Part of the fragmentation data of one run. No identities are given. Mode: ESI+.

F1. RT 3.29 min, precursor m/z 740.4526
[740.4549,100]
[255.2093,11]
[722.4464,5]
[273.2212,2]
[723.4464,2]
[256.2146,2]
[145.0486,2]
[114.0910,1]
[161.1309,1]
[597.3178,1]
[147.1151,1]
[163.0587,1]
[274.2245,1]
[398.3455,1]

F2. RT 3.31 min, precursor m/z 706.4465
[706.4495,100]
[704.4370,22]
[622.0231,4]
[602.0267,3]
[339.2089,3]
[337.1017,3]
[123.0442,3]
[177.0581,3]
[399.1127,2]
[416.3547,2]
[280.1669,2]
[400.0921,2]
[645.1610,2]
[189.0881,2]

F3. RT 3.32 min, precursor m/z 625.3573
[622.0269,100]
[623.0297,31]
[540.0048,15]
[468.2479,7]
[477.9879,6]
[558.0147,5]
[593.3312,4]
[541.0085,4]
[393.9693,4]
[475.9918,4]
[455.9859,4]

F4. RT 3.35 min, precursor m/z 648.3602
[648.3599,100]
[133.0861,11]
[177.1118,8]
[645.3447,7]
[89.0604,5]
[221.1346,4]
[645.8558,3]
[576.3823,3]
[166.0856,2]
[255.2042,2]
[144.0717,2]
[243.1186,2]
[646.3512,2]
[331.1689,2]

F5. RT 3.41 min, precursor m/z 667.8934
[133.0842,100]
[622.0289,84]
[177.1121,71]
[221.1368,32]
[188.0998,25]
[144.0784,23]
[539.9952,21]
[508.2043,16]
[621.9766,16]
[130.0517,15]
[406.0448,13]
[351.0686,13]
[226.1187,13]
[89.0578,13]

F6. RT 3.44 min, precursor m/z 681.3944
[133.0851,100]
[177.1097,66]
[221.1378,33]
[89.0588,15]
[283.1756,14]
[265.1621,11]
[178.1137,10]
[287.1475,10]
[657.3597,9]
[134.0881,8]
[135.0981,7]
[622.0192,6]
[481.2514,6]
[199.0945,6]

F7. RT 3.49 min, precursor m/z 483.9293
[251.0797,100]
[177.1129,89]
[483.9222,77]
[133.0858,68]
[277.0976,62]
[482.2605,52]
[233.0678,49]
[207.0544,46]
[189.0437,39]
[481.2616,38]
[365.1499,37]
[196.0864,34]
[174.0729,34]
[481.9222,34]

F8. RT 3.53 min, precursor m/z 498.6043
[177.1112,100]
[133.0855,93]
[498.6035,82]
[496.9348,76]
[277.0939,66]
[207.0529,64]
[251.0775,61]
[233.0673,56]
[321.1216,51]
[196.0842,38]
[496.5970,35]
[144.0736,34]
[163.0277,27]
[221.1381,22]

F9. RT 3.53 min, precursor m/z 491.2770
[472.3392,100]
[177.1109,88]
[133.0858,79]
[221.1374,40]
[481.2601,24]
[128.0698,24]
[277.0927,20]
[473.3431,19]
[479.2446,18]
[89.0612,18]
[251.0806,17]
[321.1198,16]
[207.0544,16]
[189.0428,15]

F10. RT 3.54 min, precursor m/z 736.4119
[736.4118,100]
[133.0855,11]
[177.1119,6]
[733.4141,3]
[733.9205,3]
[188.1010,3]
[221.1377,3]
[89.0576,2]
[265.1621,2]
[134.0861,2]
[525.2834,2]
[199.0893,1]
[144.0734,1]
[435.2158,1]

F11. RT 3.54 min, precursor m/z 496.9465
[251.0779,100]
[207.0511,78]
[233.0695,76]
[277.0953,70]
[177.1111,52]
[133.0837,46]
[321.1172,46]
[331.1663,45]
[174.0704,44]
[163.0250,34]
[218.1024,28]
[196.0902,25]
[365.1521,25]
[435.2227,25]

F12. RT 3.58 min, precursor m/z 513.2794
[133.0842,100]
[277.0928,93]
[513.2795,87]
[177.1102,81]
[511.2731,62]
[251.0766,59]
[511.6096,57]
[144.0764,49]
[233.0681,39]
[207.0558,30]
[221.1372,28]
[218.1002,20]
[375.2050,18]
[163.0269,18]

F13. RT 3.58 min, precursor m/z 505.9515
[177.1116,100]
[133.0835,84]
[221.1373,29]
[174.0723,28]
[166.0905,25]
[89.0606,21]
[144.0762,15]
[233.0663,15]
[152.0602,14]
[391.1907,14]
[199.0906,13]
[222.1432,13]
[188.1020,12]
[207.0527,11]

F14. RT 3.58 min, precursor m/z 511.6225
[133.0849,100]
[177.1098,97]
[277.0943,66]
[207.0536,54]
[144.0778,51]
[251.0798,50]
[174.0735,43]
[188.1053,41]
[221.1356,40]
[233.0733,39]
[89.0608,35]
[218.1007,33]
[152.0586,26]
[182.0580,25]

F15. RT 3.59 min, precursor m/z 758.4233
[758.4266,100]
[221.1397,13]
[133.0840,11]
[177.1143,10]
[755.4235,8]
[166.0886,6]
[188.1041,6]
[756.4250,6]
[210.1100,4]
[622.0200,4]
[89.0564,4]
[463.2489,3]
[177.0532,3]
[133.0627,3]

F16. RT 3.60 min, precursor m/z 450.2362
[325.1533,100]
[326.1577,23]
[430.3317,17]
[250.1098,8]
[431.3319,7]
[310.1303,5]
[450.2403,5]
[265.1329,4]
[251.1180,4]

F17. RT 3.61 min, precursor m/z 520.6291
[133.0855,100]
[177.1118,97]
[144.0746,30]
[221.1367,30]
[174.0707,24]
[89.0573,23]
[277.0926,20]
[481.2664,19]
[131.0703,18]
[188.1037,18]
[166.0872,17]
[283.1702,15]
[331.1645,14]
[243.1173,13]

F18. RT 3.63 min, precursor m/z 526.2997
[133.0858,100]
[177.1117,79]
[251.0765,41]
[277.0942,40]
[144.0740,40]
[221.1364,31]
[233.0692,29]
[89.0572,27]
[207.0523,26]
[174.0711,20]
[166.0953,18]
[189.0455,18]
[243.1207,17]
[437.2326,16]

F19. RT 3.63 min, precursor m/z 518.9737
[133.0854,100]
[177.1123,74]
[89.0593,23]
[233.0703,12]
[221.1402,12]
[124.0799,10]
[463.2408,10]
[251.0828,9]
[283.1807,9]
[188.1015,9]
[207.0527,9]
[144.0747,8]
[305.1626,8]
[391.1853,7]

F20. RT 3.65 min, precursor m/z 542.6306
[542.6294,100]
[540.9623,40]
[540.6263,38]
[177.1109,19]
[144.0769,18]
[133.0835,18]
[251.0796,14]
[188.1018,11]
[166.0872,10]
[221.1362,10]
[233.0691,10]
[240.1121,8]
[218.0971,7]
[207.0522,7]

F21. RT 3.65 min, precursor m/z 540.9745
[133.0836,100]
[177.1113,77]
[144.0778,51]
[166.0900,43]
[188.1024,43]
[240.1111,39]
[174.0691,36]
[210.1185,33]
[196.0858,30]
[277.0971,30]
[221.1361,29]
[251.0809,27]
[182.0618,24]
[152.0575,21]

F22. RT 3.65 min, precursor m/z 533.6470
[133.0853,100]
[177.1122,99]
[221.1374,31]
[144.0759,27]
[89.0609,24]
[188.1053,18]
[277.0940,12]
[174.0681,12]
[251.0772,12]
[283.1703,12]
[437.2320,11]
[199.0932,11]
[131.0717,11]
[393.2098,11]

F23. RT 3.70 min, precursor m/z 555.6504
[133.0851,100]
[177.1110,97]
[144.0764,49]
[221.1364,36]
[89.0608,25]
[277.0945,21]
[188.1031,20]
[251.0771,19]
[207.0508,17]
[283.1738,15]
[553.2402,14]
[210.1177,13]
[243.1176,13]
[254.1392,13]

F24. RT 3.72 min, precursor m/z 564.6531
[133.0851,100]
[177.1115,99]
[144.0753,51]
[221.1374,46]
[315.1686,40]
[422.2406,36]
[89.0597,24]
[423.2454,24]
[166.0893,20]
[441.2577,14]
[199.0969,14]
[188.1036,14]
[393.2016,12]
[525.2880,11]

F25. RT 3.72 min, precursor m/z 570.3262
[133.0853,100]
[177.1116,86]
[144.0777,46]
[166.0893,39]
[188.1042,39]
[221.1376,31]
[174.0714,30]
[251.0790,28]
[89.0600,28]
[210.1138,22]
[138.0307,20]
[232.1280,19]
[199.0925,15]
[207.0550,14]

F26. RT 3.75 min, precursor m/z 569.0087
[133.0851,100]
[177.1109,64]
[221.1387,32]
[102.0672,16]
[525.2874,16]
[89.0605,16]
[232.1266,13]
[188.1083,13]
[279.0752,13]
[567.2993,12]
[134.0869,12]
[144.0773,12]
[283.1757,12]
[481.2526,11]

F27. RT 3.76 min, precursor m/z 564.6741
[133.0848,100]
[177.1114,47]
[89.0595,43]
[87.0451,17]
[221.1401,15]
[102.0691,11]
[166.0912,7]
[134.0900,7]
[178.1138,6]
[315.1707,6]
[422.2372,6]
[124.0828,5]
[175.0981,5]
[113.0617,5]

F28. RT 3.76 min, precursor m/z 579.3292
[133.0852,100]
[177.1109,97]
[221.1402,28]
[144.0747,27]
[569.3144,15]
[89.0592,15]
[188.1056,15]
[166.0886,14]
[437.2325,12]
[287.1427,11]
[463.2496,10]
[525.2775,10]
[174.0733,10]
[375.1942,9]

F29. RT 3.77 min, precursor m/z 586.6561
[586.6572,100]
[177.1109,53]
[133.0856,44]
[584.9864,34]
[558.0102,27]
[166.0900,19]
[584.6599,18]
[221.1374,17]
[188.1052,17]
[144.0748,14]
[283.1733,11]
[89.0607,10]
[232.1302,10]
[277.0943,10]

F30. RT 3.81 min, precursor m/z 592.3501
[133.0861,100]
[177.1115,94]
[89.0604,44]
[221.1374,36]
[166.0902,18]
[87.0421,17]
[481.2548,16]
[283.1729,15]
[251.0738,15]
[523.2727,14]
[437.2359,11]
[233.0639,10]
[210.1151,9]
[463.2546,9]

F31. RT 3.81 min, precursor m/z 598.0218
[133.0845,100]
[177.1109,92]
[87.0450,22]
[144.0753,19]
[309.1830,16]
[470.2735,14]
[569.3162,14]
[251.0807,14]
[283.1776,13]
[89.0584,13]
[435.2226,13]
[349.1814,13]
[551.2971,12]
[178.1123,12]

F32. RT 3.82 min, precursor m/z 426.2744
[301.1883,100]
[426.2728,37]
[300.1823,22]
[302.1914,16]
[272.1503,9]
[126.0906,9]
[227.1524,8]
[180.1017,8]
[241.1656,7]
[351.1649,6]
[122.0910,5]
[303.1700,5]
[137.0567,5]
[164.0763,5]

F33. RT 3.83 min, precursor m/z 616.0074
[616.0101,100]
[133.0839,89]
[177.1103,84]
[614.3378,36]
[221.1369,34]
[210.1145,32]
[144.0768,31]
[188.1014,30]
[254.1358,25]
[613.3446,22]
[166.0883,22]
[232.1326,20]
[309.1895,19]
[251.0826,13]

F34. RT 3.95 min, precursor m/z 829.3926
[250.1543,100]
[829.3913,19]
[338.1881,17]
[356.2007,12]
[474.2050,12]
[251.1556,9]
[120.0805,9]
[357.1946,7]
[146.0594,7]
[310.1894,7]
[222.1640,6]
[312.2001,5]
[250.1118,5]
[209.0770,5]

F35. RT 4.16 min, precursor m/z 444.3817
[444.3848,100]
[161.1323,10]
[301.1554,8]
[163.0762,7]
[401.1126,7]
[273.2188,7]
[181.0753,6]
[99.0473,5]
[167.0287,5]
[365.0793,5]

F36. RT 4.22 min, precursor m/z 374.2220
[250.1454,100]
[249.1366,62]
[235.1272,44]
[221.1066,37]
[251.1517,15]
[220.1009,13]
[247.9327,10]
[333.9398,9]
[222.1219,8]
[313.9384,7]
[236.1273,7]
[355.9494,6]
[181.0840,6]
[229.9325,6]

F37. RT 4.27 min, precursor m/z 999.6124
[437.3027,100]
[235.1323,51]
[455.3133,48]
[201.1625,45]
[481.2938,33]
[187.1490,31]
[453.3002,30]
[391.2962,29]
[191.1413,28]
[456.3188,21]
[203.1765,21]
[419.2912,20]
[438.3120,20]
[435.2896,19]

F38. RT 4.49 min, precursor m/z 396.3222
[339.2204,100]
[325.1653,97]
[185.1114,95]
[319.1976,68]
[171.1111,67]

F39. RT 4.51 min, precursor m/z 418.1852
[289.1300,100]
[244.0979,98]
[130.0651,26]
[245.1027,13]
[230.1225,13]
[290.1336,8]
[207.0821,7]
[121.0989,6]
[119.0507,6]
[133.0302,6]
[161.1330,5]
[181.1582,5]
[156.0811,5]
[271.1184,4]

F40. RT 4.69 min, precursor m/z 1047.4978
[429.3014,100]
[430.3040,33]
[591.3524,27]
[411.2924,15]
[315.2345,13]
[325.1129,11]
[592.3625,10]
[429.2498,9]
[295.1054,8]
[316.2393,8]
[133.0456,7]
[285.1819,6]
[145.0491,6]
[259.0837,6]

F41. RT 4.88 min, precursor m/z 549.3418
[424.2600,100]
[549.3475,69]
[300.1850,44]
[425.2651,31]
[299.1787,29]
[257.1683,26]
[285.1624,24]
[126.0915,22]
[547.3198,15]
[422.2492,13]
[301.1593,9]
[546.3563,8]
[286.1603,8]
[395.2167,8]

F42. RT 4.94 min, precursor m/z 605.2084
[480.1290,100]
[481.1317,24]
[315.0493,12]
[479.1171,10]
[406.0910,7]
[605.2114,6]
[480.0709,6]
[478.1073,5]
[482.1238,4]
[407.0933,3]
[182.0859,3]
[462.1133,3]
[215.0652,3]

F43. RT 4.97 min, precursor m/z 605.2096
[480.1277,100]
[481.1315,31]
[315.0532,16]
[255.2130,6]
[482.1341,6]
[605.2095,4]
[126.0926,4]
[479.1230,3]
[273.2292,3]

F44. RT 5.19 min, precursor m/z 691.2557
[691.2597,100]
[632.2584,16]
[676.2405,13]
[540.0107,11]
[648.9875,9]
[677.2533,9]
[145.1031,9]
[601.2540,8]
[582.0387,8]
[573.2324,7]
[649.9994,7]
[146.0605,7]
[367.2578,7]
[603.0303,6]

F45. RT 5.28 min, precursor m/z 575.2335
[450.1518,100]
[330.0989,48]
[451.1574,33]
[331.0993,16]
[148.0788,8]
[575.2288,7]
[452.1616,6]
[147.0474,6]
[312.0825,6]
[175.0283,6]
[277.1673,5]
[132.0744,5]
[165.0873,5]
[139.1102,5]

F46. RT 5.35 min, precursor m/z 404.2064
[105.0696,100]
[121.0632,70]
[129.0530,16]
[111.0460,13]
[203.0275,11]
[107.0824,9]
[117.9592,8]
[305.0661,7]
[135.9701,6]
[119.0510,6]
[311.9688,5]
[129.0978,5]
[94.0729,5]
[150.9609,5]

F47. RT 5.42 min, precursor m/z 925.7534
[187.1063,100]
[129.1010,11]
[209.0903,11]
[188.1097,9]
[111.0445,8]
[923.0063,8]
[481.2812,7]
[84.0838,7]
[130.1043,7]
[181.1002,6]
[298.1364,6]
[435.2175,6]
[242.1848,6]
[210.1002,5]

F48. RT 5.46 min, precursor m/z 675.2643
[675.2670,100]
[644.2482,11]
[660.2401,9]
[643.2415,8]
[645.2436,8]
[657.2580,7]
[661.2458,6]
[646.2528,4]
[658.2651,3]
[673.3444,3]
[557.2004,3]
[662.2420,2]
[556.1888,2]
[555.1832,2]

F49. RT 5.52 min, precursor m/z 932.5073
[187.1075,100]
[209.0904,14]
[129.1014,13]
[188.1087,8]
[298.1394,6]
[499.2835,6]
[612.3767,5]
[181.0975,5]
[242.1820,5]
[316.1466,4]
[720.3693,4]
[500.2856,3]
[428.2468,3]

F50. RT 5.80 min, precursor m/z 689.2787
[689.2828,100]
[658.2612,19]
[657.2587,13]
[659.2655,13]
[671.2675,11]
[672.2786,6]
[660.2613,6]
[557.2037,4]
[556.1913,4]
[673.2772,3]
[674.2606,3]
[497.1874,3]
[643.2274,2]
[644.2424,2]

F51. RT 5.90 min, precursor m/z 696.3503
[537.2986,100]
[358.1659,60]
[261.2179,22]
[277.1375,22]
[335.2615,21]
[262.2229,21]
[537.2458,19]
[353.2645,19]
[443.2933,18]
[693.4453,16]
[358.6632,15]
[347.0975,15]
[365.1069,14]
[237.0594,13]

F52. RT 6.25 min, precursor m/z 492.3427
[184.0733,100]
[165.0911,98]
[166.0954,12]
[164.0825,12]
[474.3290,6]
[456.3287,6]
[196.0585,6]
[203.1060,6]
[205.1223,6]
[185.0784,4]
[125.0021,3]

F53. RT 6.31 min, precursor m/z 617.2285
[617.2297,100]
[282.9821,36]
[317.1786,31]
[300.9902,29]
[283.0201,28]
[264.9695,21]
[337.2737,16]
[540.0075,14]
[335.1955,13]
[375.0233,11]
[182.9938,8]
[201.0074,8]
[599.2311,8]
[391.2156,8]

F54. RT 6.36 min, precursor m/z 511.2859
[511.2858,100]
[199.1474,11]
[201.1611,11]
[184.0768,9]
[215.1756,8]
[445.2307,8]
[123.0393,8]
[95.0853,7]
[203.1765,7]
[218.0803,7]
[135.1159,7]
[113.9864,6]
[139.0618,6]
[225.1644,6]

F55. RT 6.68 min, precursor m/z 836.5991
[836.6005,100]
[253.1960,13]
[818.6035,7]
[254.2001,7]
[341.2442,6]
[107.0817,5]
[414.3280,5]
[213.1586,5]
[121.0999,4]
[127.1152,4]
[184.0532,4]
[187.9809,4]
[261.2232,4]
[435.2696,4]

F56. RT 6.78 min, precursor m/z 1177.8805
[357.2785,100]
[358.2819,24]
[375.2892,15]
[785.5925,7]
[339.2676,6]
[786.5959,3]
[376.2922,3]

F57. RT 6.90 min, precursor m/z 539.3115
[483.2477,100]
[104.1072,42]
[337.2735,23]
[146.9820,15]
[184.0735,12]
[502.3254,11]
[473.1971,10]
[337.2041,7]
[537.3005,6]
[455.1851,5]
[484.2544,4]
[240.0967,4]
[502.2566,3]
[198.9680,3]

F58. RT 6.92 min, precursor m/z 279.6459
[184.0741,100]
[104.1062,46]
[136.9303,34]
[216.9786,32]
[172.9526,24]
[162.9444,23]
[125.0002,22]
[198.9669,22]
[190.9626,21]
[118.9197,18]
[228.9788,17]
[112.9904,17]
[180.9571,16]
[131.0005,15]

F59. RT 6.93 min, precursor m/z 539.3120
[483.2475,100]
[104.1064,41]
[337.2735,23]
[146.9817,18]
[184.0744,11]
[502.3295,10]
[337.2071,9]
[473.1936,9]
[537.3049,7]
[484.2480,6]
[240.1011,5]
[319.1925,5]
[455.1868,4]
[503.3311,4]

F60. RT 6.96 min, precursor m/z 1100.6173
[520.3395,100]
[184.0725,35]
[521.3425,22]
[104.1070,17]
[502.3346,8]
[522.3480,6]
[507.2474,4]

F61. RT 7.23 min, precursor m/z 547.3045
[184.0733,100]
[532.3063,20]
[185.0777,7]
[492.3120,6]
[104.1072,4]
[124.9985,4]
[493.3018,3]
[229.1608,3]
[363.2921,3]
[339.2615,3]

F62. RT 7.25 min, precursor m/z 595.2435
[595.2461,100]
[282.9788,66]
[300.9902,62]
[264.9697,41]
[313.2032,24]
[331.2158,19]
[339.2908,18]
[201.0077,13]
[369.2324,13]
[535.2278,9]
[375.0260,9]
[182.9933,7]
[467.1902,6]
[295.1988,6]

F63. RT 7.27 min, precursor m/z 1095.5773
[539.2886,100]
[540.2933,30]
[239.2369,27]
[313.2735,10]
[541.2883,8]
[191.0016,5]
[240.2388,4]
[209.0099,4]
[257.2462,3]

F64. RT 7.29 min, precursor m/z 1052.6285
[496.3395,100]
[184.0733,28]
[497.3434,24]
[104.1064,10]
[478.3297,5]
[498.3473,4]

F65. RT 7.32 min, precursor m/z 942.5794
[496.3389,100]
[184.0732,48]
[497.3415,25]
[104.1061,13]
[478.3300,7]
[498.3438,4]
[185.0769,3]

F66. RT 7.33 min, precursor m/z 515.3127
[459.2472,100]
[104.1063,48]
[313.2740,30]
[146.9819,25]
[478.3265,8]
[460.2492,7]
[479.3367,5]
[184.0725,5]
[210.9686,4]
[216.9780,4]
[449.1968,4]
[415.2154,3]
[105.1077,3]
[180.9550,3]

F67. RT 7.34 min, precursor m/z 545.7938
[184.0728,100]
[282.9794,22]
[496.3387,17]
[300.9898,9]
[104.1072,8]
[185.0755,7]
[264.9714,7]
[313.2029,6]
[331.2151,6]
[295.1929,4]
[313.2725,4]
[314.2080,4]
[282.9519,4]
[246.9589,3]

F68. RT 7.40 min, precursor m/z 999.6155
[437.3057,100]
[235.1329,88]
[187.1472,71]
[391.3001,50]
[201.1630,48]
[481.2975,44]
[191.1791,35]
[455.3141,34]
[203.1781,31]
[189.1636,30]
[438.3058,29]
[453.2971,28]
[191.1425,27]
[435.2930,25]

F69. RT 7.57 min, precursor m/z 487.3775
[487.3765,100]
[313.2734,53]
[314.2764,18]
[315.2830,7]
[257.2469,6]
[147.0914,5]
[121.1028,5]
[267.1204,5]
[178.8947,5]
[205.0941,5]
[136.0543,5]
[130.0875,5]

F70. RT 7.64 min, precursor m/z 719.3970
[719.3976,100]
[491.2643,21]
[469.2016,11]
[492.2625,9]
[307.2293,4]
[469.2801,3]
[717.3919,3]
[133.1003,3]
[267.0925,2]
[251.1283,2]
[717.4776,2]
[184.0731,2]
[243.0835,2]
[470.2075,2]

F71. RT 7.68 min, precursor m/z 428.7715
[149.0957,100]
[189.1257,58]
[184.0728,26]
[203.1407,21]
[150.0981,17]
[175.1101,15]
[104.1056,15]
[240.0967,12]
[177.0920,9]
[181.0247,8]
[112.9907,8]
[198.9694,7]
[191.1434,7]
[339.2250,7]

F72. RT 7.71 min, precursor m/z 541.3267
[485.2629,100]
[104.1065,42]
[339.2903,26]
[146.9813,20]
[184.0732,12]
[504.3428,11]
[240.1009,7]
[486.2635,7]
[475.2156,6]
[539.3237,5]
[504.2704,4]
[339.2197,4]
[163.0132,3]
[541.3203,3]

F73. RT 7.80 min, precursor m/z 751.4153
[751.4199,100]
[491.2632,28]
[283.1503,16]
[502.2340,7]
[183.0623,7]
[179.0464,6]
[622.0388,6]
[333.2068,5]
[450.1106,5]
[362.1546,5]
[483.2209,5]
[458.7130,5]
[165.0880,5]
[240.1017,5]

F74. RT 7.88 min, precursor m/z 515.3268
[515.3229,100]
[497.3204,32]
[498.3305,7]
[135.1159,4]
[267.1257,4]
[121.1062,3]
[367.1826,3]
[479.2976,3]
[340.2922,3]
[315.1724,3]
[181.1042,3]
[229.1558,3]
[115.0572,2]
[211.0893,2]

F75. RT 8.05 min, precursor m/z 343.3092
[343.3103,100]
[160.0993,14]
[173.1051,4]
[93.0657,2]
[131.0326,2]
[159.0795,2]
[188.1260,2]
[147.0872,2]
[166.9500,2]
[147.1221,2]
[186.0995,2]
[225.0546,2]
[163.9720,2]

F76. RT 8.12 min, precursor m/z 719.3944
[719.3983,100]
[441.1717,19]
[519.2881,8]
[491.2672,6]
[184.0721,6]
[421.2354,5]
[717.3790,4]
[469.2051,4]
[442.1664,3]
[293.2089,3]
[457.3269,3]
[557.3486,3]
[520.2857,3]
[137.0574,3]

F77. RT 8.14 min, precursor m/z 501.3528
[501.3528,100]
[499.3802,11]
[337.2680,4]
[484.3468,4]
[207.0596,4]
[159.1097,4]
[145.0173,3]
[140.0791,3]
[337.2121,3]
[498.3676,3]
[499.3222,3]
[129.0639,3]
[341.3010,3]
[147.1241,2]

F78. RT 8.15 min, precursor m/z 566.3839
[165.0909,100]
[427.3570,11]
[166.0949,10]
[205.1213,9]
[177.0897,4]
[191.1080,4]
[428.3571,3]
[151.0744,3]

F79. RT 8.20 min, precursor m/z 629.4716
[317.2101,100]
[318.2088,19]
[335.2531,12]
[123.0424,6]
[137.0577,5]
[317.1493,5]
[337.2070,4]
[319.2164,4]
[369.1871,4]
[83.0511,4]
[361.0498,4]
[267.1664,3]

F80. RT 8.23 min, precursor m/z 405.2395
[112.9999,100]
[169.0253,88]
[177.0916,10]
[339.2232,9]
[135.1140,7]
[151.0733,7]
[203.1038,5]
[192.1037,5]
[123.1188,4]
[241.1891,4]
[123.0436,4]
[139.0174,4]
[191.0857,4]
[231.1723,4]

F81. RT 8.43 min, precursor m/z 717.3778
[717.3813,100]
[491.2576,34]
[467.1858,8]
[417.2607,5]
[492.2596,4]
[283.1467,4]
[159.1173,4]
[209.1254,3]
[715.4041,3]
[188.1509,3]
[468.1866,3]
[418.2662,3]
[137.1365,3]
[415.2088,3]

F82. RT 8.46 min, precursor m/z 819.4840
[819.4841,100]
[541.2630,18]
[817.4674,16]
[323.1833,8]
[519.2932,7]
[816.4840,6]
[145.1031,6]
[788.5084,6]
[520.3088,5]
[543.1350,5]
[817.5345,5]
[447.1231,5]

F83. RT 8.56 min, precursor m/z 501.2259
[218.9940,100]
[337.2036,96]
[257.0114,94]
[499.3434,55]
[200.9822,55]
[427.1919,42]
[319.1935,32]
[220.9850,28]
[473.1982,27]
[164.9667,26]
[261.0015,21]
[238.9997,20]
[337.2789,19]
[501.2290,15]

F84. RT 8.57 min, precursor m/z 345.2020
[135.0435,100]
[222.1842,18]
[112.0764,8]
[187.0849,7]
[96.0898,6]
[131.0468,6]
[149.0611,5]
[142.0769,5]
[185.0180,5]

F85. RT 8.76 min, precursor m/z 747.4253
[747.4257,100]
[519.2890,21]
[319.2231,9]
[469.2067,9]
[184.0719,8]
[104.1061,5]
[291.2301,4]
[470.2201,4]
[335.2564,4]
[567.3737,4]
[744.4553,4]
[161.1302,3]
[311.2513,3]
[520.2988,3]

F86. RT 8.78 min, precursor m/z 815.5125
[815.5107,100]
[490.3307,4]
[184.0744,3]
[813.4435,2]
[485.2645,2]
[491.3418,2]
[291.1696,2]
[104.1061,2]
[524.3584,2]
[353.1947,1]
[149.0939,1]
[351.2530,1]
[622.0259,1]
[489.2615,1]

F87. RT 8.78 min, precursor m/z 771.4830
[771.4864,100]
[351.2469,12]
[183.0391,2]
[352.2516,2]
[184.0713,2]
[524.3675,2]
[104.1103,2]
[337.2689,1]
[353.2600,1]
[475.2779,1]
[441.2298,1]
[291.2322,1]
[407.2119,1]
[341.3071,1]

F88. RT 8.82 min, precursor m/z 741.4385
[741.4393,100]
[683.4417,4]
[391.2430,2]
[285.1697,2]
[365.2826,1]
[335.2561,1]
[413.2709,1]
[367.2079,1]
[193.0839,1]
[351.2496,1]
[193.1265,1]
[375.2507,1]
[684.4660,1]
[549.2998,1]

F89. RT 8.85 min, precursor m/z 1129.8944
[359.2936,100]
[360.2968,25]
[341.2830,14]
[323.2735,4]
[195.1372,4]
[342.2864,3]

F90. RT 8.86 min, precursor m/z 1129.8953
[359.2936,100]
[360.2971,24]
[341.2833,14]
[323.2732,5]
[342.2867,4]
[195.1368,3]
[249.1846,3]

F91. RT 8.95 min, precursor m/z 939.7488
[639.4855,100]
[357.2304,56]
[640.4889,38]
[339.2200,24]
[358.2334,11]
[375.2417,10]
[641.4913,8]
[340.2232,4]

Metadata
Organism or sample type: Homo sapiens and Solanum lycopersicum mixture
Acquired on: maXis
Extract: 70/30 methanol/water, SPE Oasis HLB
Material: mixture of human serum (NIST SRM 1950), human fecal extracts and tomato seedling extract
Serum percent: 20
Project: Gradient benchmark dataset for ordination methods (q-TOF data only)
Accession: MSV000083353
